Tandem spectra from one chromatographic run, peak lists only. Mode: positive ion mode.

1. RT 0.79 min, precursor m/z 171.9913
90.912 393
115.961 346
130.014 684
131.932 378
131.997 598
143.106 488
143.969 551
149.943 401
150.016 999
153.129 543
153.959 354
166.798 315

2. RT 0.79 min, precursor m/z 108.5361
87.005 112
89.507 112
97.514 289
98.330 104
98.512 999
100.146 50

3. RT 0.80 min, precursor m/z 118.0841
95.017 209
97.025 999
112.967 671

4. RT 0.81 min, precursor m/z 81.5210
79.014 999
79.522 656

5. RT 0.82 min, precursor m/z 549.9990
133.969 295
135.974 335
185.944 358
247.932 290
250.842 290
256.956 307
264.835 261
267.043 295
306.820 346
336.978 307
365.947 261
442.498 307
446.156 278
451.057 290
510.495 352
519.513 335
519.984 420
523.958 392
526.990 999
527.493 267
532.020 307
541.012 340

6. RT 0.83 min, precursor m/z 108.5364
86.006 972
87.003 879
88.022 746
90.948 759
97.027 813
98.018 999

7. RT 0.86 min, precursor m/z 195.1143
80.950 632
81.074 999
82.023 632
84.970 735
84.982 367
89.058 808
127.941 632
136.074 573
137.010 705
154.082 808
166.978 720
177.186 779
179.112 764

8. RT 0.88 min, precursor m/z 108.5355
87.002 218
88.025 255
89.505 360
98.511 999
98.685 142
101.605 194

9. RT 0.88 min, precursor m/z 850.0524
154.994 280
236.948 171
289.941 251
305.961 242
319.928 180
348.077 251
409.701 176
444.939 263
450.943 196
511.056 171
529.158 184
543.934 230
618.861 167
675.995 167
676.991 167
694.007 192
716.935 242
808.003 999
808.110 180
809.018 167
809.976 201
850.060 167

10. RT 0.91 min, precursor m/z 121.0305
79.021 584
84.968 784
88.037 999
111.041 768
116.000 277

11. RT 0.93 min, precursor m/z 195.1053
130.963 459
135.046 450
136.075 999
136.108 459
137.080 491
165.065 475
176.024 352
176.974 491

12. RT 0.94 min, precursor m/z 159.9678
97.104 500
97.973 508
113.967 999
115.979 672
123.084 508
125.982 396
131.971 327
141.095 836
141.962 930
143.103 327
152.031 603
159.966 740

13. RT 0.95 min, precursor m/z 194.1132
82.024 650
110.072 397
123.964 614
124.968 590
130.000 602
133.067 517
135.048 638
136.069 722
148.973 614
150.911 361
153.053 590
159.117 542
161.059 746
162.060 529
167.976 746
170.988 349
171.038 999

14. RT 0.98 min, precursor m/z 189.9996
97.991 313
115.008 360
125.984 999
149.962 406
160.817 67
164.042 133
165.995 313
166.026 280
166.911 380
167.047 280
167.976 606
168.974 366
174.004 220
180.010 433
190.001 420

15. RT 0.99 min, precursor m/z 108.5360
87.004 263
87.610 47
89.509 275
90.351 189
96.012 299
97.513 488
98.018 256
98.511 999
99.548 126

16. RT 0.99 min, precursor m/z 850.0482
227.941 274
247.929 230
256.984 283
291.046 279
319.920 207
338.929 207
369.806 234
432.922 230
442.001 274
468.791 266
474.922 306
543.980 225
563.961 239
597.361 239
631.745 220
676.983 252
765.430 288
772.718 230
781.001 207
807.999 999
809.004 261
850.039 477

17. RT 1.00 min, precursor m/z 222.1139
95.085 775
97.967 878
161.968 431
162.011 792
163.043 792
172.121 568
178.971 930
182.990 999
190.125 620
198.961 809
217.083 706

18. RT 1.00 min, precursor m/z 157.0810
94.054 233
98.989 283
106.081 272
121.031 300
123.073 311
125.028 311
135.946 272
139.963 222
153.976 350
155.004 67
155.049 294
157.084 999

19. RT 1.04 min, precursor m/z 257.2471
87.865 403
103.075 925
105.038 880
109.050 880
116.864 552
123.117 760
125.095 865
167.034 522
171.136 626
182.184 999
205.115 805
207.096 760
215.043 940
217.963 716
219.047 626
233.032 626
234.053 418
236.921 686
239.147 969
240.158 581
250.946 552
251.063 656

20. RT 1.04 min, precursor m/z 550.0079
115.958 448
167.929 456
175.992 464
337.193 424
341.242 496
368.145 448
412.866 440
431.944 799
436.958 448
440.835 576
451.508 488
454.076 431
516.978 464
525.976 488
526.477 703
526.997 999
531.494 559
531.529 431
532.497 424
537.522 503
538.514 448
541.031 464

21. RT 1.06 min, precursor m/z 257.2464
97.105 518
101.094 409
117.088 345
148.922 581
155.009 509
159.009 527
167.145 545
177.011 218
186.992 381
195.925 518
225.272 127
233.211 500
234.979 390
235.024 400
235.083 309
239.144 472
240.157 173
257.246 999

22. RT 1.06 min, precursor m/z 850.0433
226.931 444
310.806 385
319.934 398
359.944 359
392.129 274
456.922 281
460.964 313
474.926 372
524.932 242
544.968 300
583.959 359
635.959 287
644.086 470
672.921 359
680.139 359
692.104 255
693.994 398
736.439 464
807.866 255
807.995 999
808.999 418
812.653 274

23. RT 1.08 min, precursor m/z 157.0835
97.995 701
102.090 561
106.992 315
115.963 289
121.977 447
122.151 131
124.996 447
133.964 386
146.042 639
157.085 999

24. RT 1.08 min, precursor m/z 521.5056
153.001 386
184.937 393
229.017 558
229.920 386
231.055 310
250.905 351
269.135 379
280.128 413
283.040 317
299.083 282
320.710 317
357.234 296
398.218 276
442.096 372
457.029 282
458.373 434
459.122 351
481.264 427
498.486 324
504.123 400
507.503 999
516.499 296

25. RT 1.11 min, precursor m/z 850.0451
133.981 298
175.986 208
195.064 234
230.916 216
243.942 355
317.954 251
338.066 260
359.952 242
394.862 234
417.000 238
418.975 216
433.715 216
451.944 212
543.962 212
622.992 216
623.389 285
671.422 264
807.477 199
807.994 999
809.006 670
850.038 268
850.052 298

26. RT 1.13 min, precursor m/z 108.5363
77.998 719
87.003 999
89.968 378
97.031 889

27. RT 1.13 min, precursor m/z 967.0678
273.066 337
307.126 246
371.961 402
412.927 279
431.160 298
448.750 292
451.961 266
466.972 331
491.025 260
551.811 246
565.947 324
565.980 415
631.735 292
639.227 285
653.082 337
689.801 266
785.168 260
789.995 285
922.016 999
923.030 305
924.011 285
925.039 324

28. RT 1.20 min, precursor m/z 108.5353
78.093 234
86.006 999
87.006 826
90.949 728
97.030 900
99.017 728
99.129 395

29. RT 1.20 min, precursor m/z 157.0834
106.995 827
121.031 351
139.074 284
157.083 999

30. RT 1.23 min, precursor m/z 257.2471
81.068 413
99.114 586
112.986 413
122.914 52
136.029 224
166.947 456
184.945 422
214.181 379
216.059 284
220.916 517
233.044 422
234.069 999
236.086 362

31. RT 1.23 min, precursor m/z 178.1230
115.978 610
133.062 493
136.074 830
141.952 649
149.005 610
161.059 999
162.006 726

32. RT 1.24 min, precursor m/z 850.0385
181.038 252
228.902 362
245.936 203
246.919 280
277.923 280
324.921 225
332.979 384
359.946 285
391.928 291
397.128 220
411.940 225
523.949 214
527.239 230
564.973 209
579.161 269
594.687 291
655.959 307
672.813 280
698.395 230
807.465 225
807.993 999
808.087 329

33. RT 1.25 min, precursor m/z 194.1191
116.006 583
129.973 477
136.071 999
136.951 610
151.975 407
153.991 469
156.948 583
161.034 672
172.967 645
175.002 451
175.088 389
176.058 177
194.117 610

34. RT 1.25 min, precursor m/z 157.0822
95.974 999
106.990 774
111.970 703
116.980 816
128.955 760
139.957 450

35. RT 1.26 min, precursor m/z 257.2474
84.960 533
95.048 525
111.073 356
139.142 364
139.981 559
158.922 279
173.158 440
203.142 76
217.971 491
234.065 593
239.141 483
240.169 576
248.935 415
257.248 999

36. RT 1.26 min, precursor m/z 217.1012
89.060 894
105.034 879
111.046 894
113.968 403
125.988 194
153.087 999
162.939 626
163.149 790
177.949 745
195.047 879
197.006 626

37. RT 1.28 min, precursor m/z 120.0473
84.964 999
91.056 50
99.998 125
102.006 549
102.972 300
104.034 358

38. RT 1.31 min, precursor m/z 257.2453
103.075 666
186.994 541
201.160 635
215.067 166
215.986 479
219.998 614
232.908 343
232.950 270
234.062 500
235.094 333
239.132 572
257.247 999

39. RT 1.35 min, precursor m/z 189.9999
88.953 186
114.955 190
119.979 221
125.992 225
127.155 411
137.095 208
139.985 323
141.010 292
143.998 239
149.960 106
162.951 221
162.984 190
167.948 261
167.972 999
168.027 208
170.957 195
173.008 44

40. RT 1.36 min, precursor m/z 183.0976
93.879 147
97.074 191
97.968 814
100.088 230
102.964 156
113.962 405
114.978 150
115.040 214
115.991 153
125.059 160
131.971 358
141.954 338
144.174 147
145.932 172
159.968 999
161.961 144
161.998 214
173.079 172
177.983 188
178.976 169
179.970 140
180.028 220

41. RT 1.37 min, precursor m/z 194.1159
87.042 488
90.106 48
125.075 591
126.969 192
136.076 456
137.077 471
154.080 360
160.119 440
161.076 344
166.991 360
167.104 376
168.020 112
169.989 551
170.983 264
176.988 416
187.999 272
194.115 999

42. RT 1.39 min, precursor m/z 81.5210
79.022 999

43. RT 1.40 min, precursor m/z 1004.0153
83.019 337
356.424 337
365.731 376
410.281 448
453.929 240
459.946 331
490.902 246
516.826 331
537.113 363
540.001 370
550.809 331
567.936 370
660.818 402
669.657 448
672.546 214
685.772 363
829.985 298
863.972 279
876.727 253
943.997 999
948.042 279
976.071 266

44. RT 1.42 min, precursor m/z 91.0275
76.518 379
79.018 139
79.152 123
80.144 80
88.023 999
88.526 331

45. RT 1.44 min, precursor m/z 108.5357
87.006 95
87.510 311
89.505 252
95.735 150
98.016 66
98.512 999
100.400 209

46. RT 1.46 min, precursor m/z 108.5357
87.007 370
88.397 148
89.507 358
97.513 420
98.014 284
98.347 407
98.470 197
98.511 999
98.548 204
98.787 327

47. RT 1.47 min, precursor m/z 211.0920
85.068 999
99.036 231
105.036 658
109.102 731
125.981 719
133.101 426
145.009 658
157.028 317
162.006 573
165.006 743
169.088 853
187.079 670
195.125 609
196.142 122
198.090 828

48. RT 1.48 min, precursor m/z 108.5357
87.003 999
88.522 162
97.029 414
97.217 162
97.513 569
98.219 195
98.511 487

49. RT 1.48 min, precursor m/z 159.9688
97.025 482
113.958 357
113.975 562
115.965 339
118.060 589
131.973 490
135.969 669
141.083 722
141.847 187
141.961 410
142.134 259
142.964 508
143.107 490
147.958 589
159.969 999

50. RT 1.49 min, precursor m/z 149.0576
104.054 617
105.034 744
131.943 468
131.998 999
134.944 478

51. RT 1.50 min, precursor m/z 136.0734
89.062 246
136.074 999

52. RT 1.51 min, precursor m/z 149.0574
84.966 577
88.016 439
130.009 999
131.927 276
131.995 366
132.014 357
139.004 430

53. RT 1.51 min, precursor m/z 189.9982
85.067 187
98.955 351
99.044 406
104.848 375
115.072 211
125.990 468
143.997 320
149.943 219
149.972 359
161.986 336
162.006 999
166.986 531
167.975 624
167.979 765
171.103 429
173.027 359

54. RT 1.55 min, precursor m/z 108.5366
82.051 321
87.003 844
93.024 678
96.013 999
98.011 797

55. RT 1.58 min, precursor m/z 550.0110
115.955 467
133.973 605
214.918 449
237.190 477
285.054 467
287.028 586
293.057 641
303.116 623
344.936 440
385.138 513
423.950 440
433.926 504
436.107 477
449.990 431
451.502 486
471.019 632
484.134 477
497.926 431
520.533 458
527.003 999
531.484 651
538.505 999

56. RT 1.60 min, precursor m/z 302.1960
102.096 999
103.973 105
107.067 298
115.096 467
123.122 387
142.953 322
146.021 403
198.071 266
211.034 370
215.055 395
221.031 387
221.963 56
225.129 548
225.156 338
232.041 298
236.942 508
268.904 556
285.289 346

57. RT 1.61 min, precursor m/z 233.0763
97.989 389
105.034 231
131.975 574
143.998 287
148.915 481
170.082 398
176.002 490
177.006 176
186.039 546
191.105 444
197.084 259
205.041 370
207.062 305
208.012 500
210.030 324
217.107 435
233.079 999

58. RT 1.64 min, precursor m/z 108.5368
87.004 999
96.011 633
97.031 518
99.017 651

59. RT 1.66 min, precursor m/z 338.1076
225.105 666
234.933 368
251.173 413
252.000 287
269.110 230
291.993 999
292.125 184
298.074 356
312.818 391
315.075 769
334.261 494
338.103 448

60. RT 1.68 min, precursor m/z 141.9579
82.027 999
83.080 323
115.070 426
116.049 242
123.961 330
124.010 470
125.026 485
129.084 132
131.024 404

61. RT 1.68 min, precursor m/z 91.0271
79.018 534
88.022 999

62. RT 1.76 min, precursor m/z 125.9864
81.072 412
83.013 381
84.962 999
88.024 496
102.984 343

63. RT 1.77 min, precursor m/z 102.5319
79.017 999
84.961 265
88.025 317
91.035 52
97.028 354
100.032 333

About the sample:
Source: Homo sapiens
MS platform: maXis
Sample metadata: extract: ethanol-water (1:1); method: C18 reverse phase, ESI positive, maXis Impact HD; material: skin swab, pinky finger
Study: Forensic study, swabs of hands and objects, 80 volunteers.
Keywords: Forensic, Objects, Human habitat, Hands, Skin, Swab
